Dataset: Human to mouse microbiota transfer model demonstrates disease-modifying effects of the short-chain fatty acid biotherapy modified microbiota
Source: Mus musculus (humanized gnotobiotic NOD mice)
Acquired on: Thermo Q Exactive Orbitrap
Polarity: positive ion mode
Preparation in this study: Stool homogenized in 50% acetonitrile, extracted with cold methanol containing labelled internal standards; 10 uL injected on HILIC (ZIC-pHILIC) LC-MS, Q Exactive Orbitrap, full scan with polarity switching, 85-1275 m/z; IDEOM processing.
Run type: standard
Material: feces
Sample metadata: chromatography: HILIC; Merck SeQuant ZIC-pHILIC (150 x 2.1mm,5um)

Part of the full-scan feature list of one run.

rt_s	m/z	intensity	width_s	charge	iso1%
675	702.496	9.5e4	24	-	-
675	152.005	9.2e4	6	-	-
676	323.139	2.9e5	15	-	-
676	156.015	1.6e5	15	-	-
676	343.154	1.6e5	55	-	-
676	360.181	1.6e5	47	-	-
676	227.139	1.3e5	22	-	-
676	1136.745	1.1e5	10	-	-
676	130.134	9.1e4	6	-	-
677	453.278	1.5e5	10	-	-
678	206.139	4.7e5	15	-	-
678	166.108	2.1e5	25	-	-
678	184.064	1.7e5	13	-	-
678	152.071	1.6e5	22	-	-
678	210.150	1.1e5	38	-	-
678	682.519	1.1e5	20	-	-
679	212.112	4.5e5	40	-	-
679	211.095	2.8e5	12	-	-
679	212.936	2.3e5	10	-	-
679	189.113	2.0e5	14	-	-
679	674.838	1.6e5	23	-	-
679	240.143	1.1e5	30	-	-
679	195.066	1.0e5	37	-	-
679	112.068	1.5e5	10	-	-
679	663.849	1.1e5	26	-	-
679	268.191	9.1e4	31	-	-
680	373.259	1.2e5	26	-	-
681	171.102	1.9e5	21	-	-
681	128.082	1.1e5	49	-	-
681	147.113	1.1e5	15	-	-
682	414.851	1.2e5	25	-	-
682	156.077	1.2e5	14	-	-
682	480.822	1.2e5	19	-	-
682	350.268	9.9e4	21	-	-
683	105.074	1.6e5	112	-	-
683	164.092	1.6e5	14	-	-
683	307.213	1.4e5	38	-	-
683	195.077	1.3e5	19	-	-
683	178.108	9.7e4	13	-	-
684	265.112	1.2e5	28	-	-
684	129.139	9.9e4	24	-	-
685	968.776	1.4e5	12	-	-
686	738.811	1.5e5	37	-	-
686	155.107	1.1e5	17	-	-
687	212.062	5.4e5	10	-	-
687	202.217	1.2e5	43	-	-
687	184.145	1.0e5	11	-	-
688	340.328	2.0e5	8	-	-
688	340.180	1.1e5	9	-	-
688	676.812	9.8e4	13	-	-
688	633.846	9.2e4	14	-	-
689	452.357	1.3e5	25	-	-
689	261.121	1.1e5	27	-	-
689	213.931	1.0e5	12	-	-
690	212.176	1.3e5	30	-	-
690	359.888	1.0e5	16	-	-
690	132.965	9.7e4	10	-	-
690	906.775	9.5e4	8	-	-
690	682.824	9.4e4	10	-	-
691	107.967	1.3e5	12	-	-
691	527.881	1.2e5	17	-	-
692	212.129	4.3e5	17	-	-
692	212.056	2.4e5	8	-	-
692	205.098	1.6e5	15	-	-
692	302.565	1.4e5	8	-	-
693	319.896	2.9e5	16	-	-
693	621.856	1.5e5	13	-	-
693	147.960	1.1e5	15	-	-
693	549.864	1.1e5	10	-	-
693	758.821	9.9e4	8	-	-
693	136.950	9.8e4	24	-	-
694	253.924	2.4e5	19	-	-
694	88.075	1.8e5	4	-	-
694	425.860	1.1e5	16	-	-
694	381.897	9.8e4	23	-	-
695	297.913	1.3e5	10	-	-
695	465.882	1.1e5	10	-	-
695	732.798	1.0e5	14	-	-
695	601.848	1.0e5	11	-	-
697	142.123	1.1e5	22	-	-
697	418.849	1.0e5	14	-	-
697	144.102	9.8e4	14	-	-
697	115.087	9.8e4	25	-	-
698	88.075	2.4e5	5	-	-
698	453.278	1.5e5	8	-	-
699	212.016	1.4e5	9	-	-
699	171.121	9.2e4	9	-	-
699	133.072	3.7e5	13	-	-
699	590.857	9.5e4	11	-	-
699	256.166	9.0e4	6	-	-
700	244.080	1.3e5	21	-	-
700	186.077	1.1e5	19	-	-
701	204.087	2.7e5	16	-	-
701	172.170	1.1e5	42	-	-
701	227.199	1.1e5	4	-	-
702	185.065	8.9e4	11	-	-
703	362.242	1.0e5	8	-	-
704	222.098	1.4e5	18	-	-
704	212.180	1.2e5	9	-	-
704	135.044	1.0e5	35	-	-
704	348.258	9.7e4	25	-	-
704	167.082	9.5e4	18	-	-
704	365.207	9.5e4	32	-	-
704	462.851	9.3e4	6	-	-
705	318.978	1.7e5	16	-	-
706	212.123	4.0e5	22	-	-
706	213.014	2.1e5	17	-	-
706	340.316	1.5e5	23	-	-
706	424.942	1.5e5	14	-	-
706	402.960	1.3e5	16	-	-
706	212.012	1.2e5	12	-	-
706	253.192	1.0e5	7	-	-
706	187.108	1.0e5	20	-	-
706	127.087	1.0e5	94	-	-
707	168.069	2.7e5	30	-	-
707	191.032	1.2e5	14	-	-
707	862.812	1.2e5	26	-	-
707	354.877	9.9e4	20	-	-
707	226.180	9.4e4	13	-	-
708	234.996	2.7e5	14	-	-
710	164.092	5.4e5	17	-	-
710	621.856	1.3e5	16	-	-
710	173.021	1.2e5	18	-	-
710	158.097	9.6e4	20	-	-
710	104.074	9.3e4	10	-	-
711	227.139	1.1e5	18	-	-
711	120.066	1.1e5	23	-	-
711	822.795	1.0e5	7	-	-
711	189.124	1.0e5	23	-	-
711	250.189	9.7e4	16	-	-
711	244.106	9.5e4	8	-	-
712	211.181	3.3e5	75	-	-
712	127.050	1.6e5	13	-	-
712	267.079	1.1e5	10	-	-
712	249.158	1.0e5	20	-	-
712	148.040	1.0e5	23	-	-
712	130.134	9.9e4	22	-	-
713	282.049	2.5e5	13	-	-
713	252.049	2.1e5	18	-	-
713	453.410	1.5e5	6	-	-
713	313.176	1.3e5	15	-	-
713	251.054	1.2e5	23	-	-
713	123.044	1.0e5	24	-	-
713	126.055	8.9e4	21	-	-
714	372.250	1.5e5	17	-	-
714	462.850	1.1e5	5	-	-
714	262.143	1.0e5	38	-	-
714	158.118	9.3e4	8	-	-
715	215.095	3.1e5	203	-	-
715	663.849	1.6e5	18	-	-
715	198.124	1.5e5	22	-	-
715	590.856	1.3e5	12	-	-
715	342.266	1.2e5	15	-	-
715	199.106	1.1e5	8	-	-
715	213.160	9.6e4	6	-	-
715	679.573	8.9e4	27	-	-
715	179.107	1.1e5	32	-	-
716	187.145	9.9e4	41	-	-
717	235.071	1.3e5	9	-	-
717	352.877	1.3e5	19	-	-
717	946.797	1.2e5	19	-	-
718	173.042	4.6e5	22	-	-
718	674.839	1.6e5	20	-	-
719	676.812	1.3e5	16	-	-
719	317.172	1.2e5	50	-	-
719	401.248	1.1e5	12	-	-
719	207.059	1.1e5	11	-	-
719	530.829	1.0e5	6	-	-
719	252.159	9.7e4	19	-	-
720	212.061	6.4e5	11	-	-
720	206.013	4.5e5	5	-	-
720	206.083	3.2e5	11	-	-
720	156.077	1.1e5	35	-	-
720	418.850	1.1e5	10	-	-
720	362.242	1.0e5	7	-	-
720	171.102	8.9e4	23	-	-
721	206.025	5.3e5	12	-	-
721	442.902	1.6e5	110	-	-
721	968.777	1.3e5	17	-	-
721	629.842	1.3e5	8	-	-
721	206.123	1.1e5	10	-	-
721	161.048	9.9e4	9	-	-
721	620.823	9.6e4	6	-	-
721	202.217	9.3e4	9	-	-
721	113.071	9.0e4	21	-	-
721	130.134	8.9e4	7	-	-
722	212.112	4.7e5	19	-	-
722	213.123	2.0e5	50	-	-
722	166.975	1.6e5	46	-	-
722	453.278	1.6e5	6	-	-
722	129.102	1.5e5	25	-	-
722	238.144	1.3e5	96	-	-
722	245.150	1.0e5	5	-	-
722	171.121	9.4e4	15	-	-
722	682.521	8.9e4	15	-	-
723	245.077	3.3e5	12	-	-
723	283.033	1.7e5	16	-	-
723	456.352	1.4e5	70	-	-
723	1052.763	1.3e5	13	-	-
723	1030.778	1.3e5	11	-	-
